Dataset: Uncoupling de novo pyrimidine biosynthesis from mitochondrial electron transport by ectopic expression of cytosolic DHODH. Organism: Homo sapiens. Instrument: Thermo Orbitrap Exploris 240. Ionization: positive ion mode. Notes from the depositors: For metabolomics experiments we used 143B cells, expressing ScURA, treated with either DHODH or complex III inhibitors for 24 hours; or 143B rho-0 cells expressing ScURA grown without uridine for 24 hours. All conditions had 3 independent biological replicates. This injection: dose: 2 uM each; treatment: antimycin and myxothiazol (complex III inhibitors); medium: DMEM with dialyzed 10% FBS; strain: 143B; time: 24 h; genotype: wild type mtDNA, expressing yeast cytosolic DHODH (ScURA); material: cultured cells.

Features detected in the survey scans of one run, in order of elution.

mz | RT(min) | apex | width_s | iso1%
279.170 | 1.46 | 2.2e5 | 8 | -
371.327 | 1.46 | 2.2e5 | 15 | -
363.178 | 1.46 | 1.8e5 | 6 | -
135.102 | 1.46 | 1.8e5 | 9 | -
508.340 | 1.46 | 1.6e5 | 7 | -
127.112 | 1.46 | 1.6e5 | 9 | -
194.118 | 1.47 | 7.2e5 | 31 | -
230.248 | 1.47 | 2.8e5 | 8 | -
169.122 | 1.47 | 2.8e5 | 10 | -
411.358 | 1.47 | 2.7e5 | 14 | -
107.070 | 1.47 | 2.4e5 | 7 | -
242.175 | 1.47 | 1.9e5 | 12 | -
207.138 | 1.47 | 1.9e5 | 17 | -
123.117 | 1.47 | 1.9e5 | 10 | -
204.138 | 1.47 | 1.8e5 | 6 | -
178.123 | 1.47 | 1.7e5 | 24 | -
215.128 | 1.47 | 1.6e5 | 10 | -
288.290 | 1.47 | 1.4e5 | 17 | -
223.112 | 1.47 | 1.3e5 | 11 | -
231.159 | 1.47 | 1.3e5 | 5 | -
179.128 | 1.49 | 6.1e5 | 6 | -
190.090 | 1.49 | 3.7e5 | 6 | -
388.254 | 1.49 | 3.4e5 | 8 | -
197.117 | 1.49 | 3.0e5 | 20 | -
169.086 | 1.49 | 2.9e5 | 13 | -
153.091 | 1.49 | 2.2e5 | 13 | -
195.102 | 1.49 | 1.8e5 | 11 | -
274.165 | 1.49 | 1.8e5 | 7 | -
237.196 | 1.49 | 1.7e5 | 12 | -
196.154 | 1.49 | 1.5e5 | 4 | -
210.149 | 1.49 | 1.4e5 | 6 | -
218.154 | 1.49 | 1.3e5 | 7 | -
167.143 | 1.49 | 1.1e5 | 11 | -
176.107 | 1.49 | 1.1e5 | 4 | -
258.134 | 1.49 | 1.1e5 | 9 | -
183.102 | 1.51 | 7.6e5 | 7 | -
344.228 | 1.51 | 5.7e5 | 6 | -
343.296 | 1.51 | 5.4e5 | 8 | 25
184.170 | 1.51 | 5.2e5 | 7 | -
252.157 | 1.51 | 3.7e5 | 5 | -
117.091 | 1.51 | 2.5e5 | 10 | -
265.155 | 1.51 | 2.5e5 | 4 | -
253.155 | 1.51 | 2.4e5 | 39 | -
166.159 | 1.51 | 2.3e5 | 5 | -
263.143 | 1.51 | 2.2e5 | 5 | -
240.159 | 1.51 | 2.1e5 | 11 | -
123.080 | 1.51 | 1.8e5 | 9 | -
196.170 | 1.51 | 1.6e5 | 13 | -
179.091 | 1.51 | 1.6e5 | 7 | -
137.096 | 1.51 | 1.4e5 | 6 | -
208.133 | 1.51 | 1.1e5 | 9 | -
102.091 | 1.51 | 9.3e4 | 6 | -
231.170 | 1.52 | 1.1e6 | 5 | -
193.144 | 1.52 | 8.2e5 | 5 | -
300.202 | 1.52 | 8.2e5 | 6 | -
172.133 | 1.52 | 8.0e5 | 7 | -
171.149 | 1.52 | 7.2e5 | 206 | -
297.108 | 1.52 | 6.5e5 | 5 | -
174.149 | 1.52 | 4.6e5 | 6 | -
155.107 | 1.52 | 4.4e5 | 7 | -
300.290 | 1.52 | 4.3e5 | 30 | -
243.207 | 1.52 | 2.4e5 | 6 | -
103.075 | 1.52 | 2.2e5 | 4 | -
269.100 | 1.52 | 1.9e5 | 19 | -
192.102 | 1.52 | 1.8e5 | 7 | -
97.065 | 1.52 | 1.8e5 | 12 | -
173.117 | 1.52 | 1.7e5 | 9 | -
211.112 | 1.52 | 1.3e5 | 5 | -
346.259 | 1.52 | 1.2e5 | 5 | -
164.107 | 1.52 | 1.2e5 | 11 | -
166.123 | 1.52 | 1.2e5 | 9 | -
193.134 | 1.52 | 1.2e5 | 5 | -
165.112 | 1.54 | 1.1e6 | 5 | -
167.107 | 1.54 | 1.1e6 | 8 | -
156.138 | 1.54 | 8.4e5 | 6 | -
306.181 | 1.54 | 7.3e5 | 5 | -
325.122 | 1.54 | 5.4e5 | 5 | -
256.176 | 1.54 | 4.9e5 | 6 | -
185.128 | 1.54 | 4.1e5 | 6 | -
283.175 | 1.54 | 4.0e5 | 5 | -
218.139 | 1.54 | 3.3e5 | 7 | -
342.264 | 1.54 | 3.1e5 | 6 | -
185.117 | 1.54 | 3.1e5 | 13 | -
244.154 | 1.54 | 3.0e5 | 6 | -
170.154 | 1.54 | 2.5e5 | 6 | -
165.091 | 1.54 | 2.5e5 | 12 | -
122.096 | 1.54 | 2.4e5 | 9 | -
199.133 | 1.54 | 2.3e5 | 13 | -
199.097 | 1.54 | 2.1e5 | 12 | -
141.091 | 1.54 | 2.1e5 | 8 | -
99.092 | 1.54 | 2.0e5 | 5 | -
142.123 | 1.54 | 1.9e5 | 7 | -
258.170 | 1.54 | 1.9e5 | 12 | -
225.196 | 1.54 | 1.8e5 | 13 | -
136.112 | 1.54 | 1.7e5 | 7 | -
225.112 | 1.54 | 1.7e5 | 10 | -
238.143 | 1.54 | 1.7e5 | 11 | -
158.118 | 1.54 | 1.6e5 | 6 | -
180.138 | 1.54 | 1.6e5 | 7 | -
209.117 | 1.54 | 1.5e5 | 16 | -
